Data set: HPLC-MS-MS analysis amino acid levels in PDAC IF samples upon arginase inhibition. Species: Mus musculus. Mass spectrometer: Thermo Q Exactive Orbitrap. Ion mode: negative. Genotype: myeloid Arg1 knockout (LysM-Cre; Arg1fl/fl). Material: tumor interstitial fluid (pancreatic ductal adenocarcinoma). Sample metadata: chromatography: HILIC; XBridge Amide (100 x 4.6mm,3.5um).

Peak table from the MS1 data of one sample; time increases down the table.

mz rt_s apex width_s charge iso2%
114.9363 4 1.4e5 10 - -
155.8742 4 3.9e4 30 - -
148.0440 5 2.1e4 190 - -
146.9661 7 6.8e5 9 - -
86.0000 7 7.4e4 8 - -
66.0097 7 6.3e4 9 - -
143.9916 7 4.7e4 62 - -
159.9654 7 2.7e4 13 - -
119.9470 8 2.3e5 61 - -
98.0247 8 9.0e4 200 - -
121.9441 8 8.7e4 31 - -
135.9210 8 7.2e4 16 - -
162.9400 8 5.1e4 9 - -
153.8687 8 3.6e4 20 - -
155.8659 10 2.6e4 18 - -
125.9001 11 2.4e5 47 - -
127.8974 11 7.3e4 53 - -
169.8776 11 5.3e4 17 - -
96.0092 13 3.5e4 207 - -
167.8369 15 1.5e5 134 - -
61.0189 15 4.9e4 13 - -
171.8317 16 8.2e4 89 - -
141.0115 16 5.4e4 34 - -
112.0517 18 5.4e5 20 - -
114.9363 18 1.9e5 43 - -
89.0018 19 2.5e4 67 - -
114.0197 21 3.9e4 206 - -
116.9345 22 9.2e4 53 - -
154.0372 22 4.5e4 187 - -
336.9713 22 3.2e4 210 - -
142.9752 24 7.1e4 209 - -
105.0193 26 4.9e4 17 - -
114.0561 27 4.5e5 25 - -
134.8948 27 3.5e5 30 - -
169.8341 27 1.8e5 146 - -
160.8685 27 4.7e4 79 - -
113.0245 27 2.2e4 206 - -
162.8662 27 2.1e4 100 - -
99.0085 27 1.9e4 16 - -
61.9883 29 6.5e5 12 - -
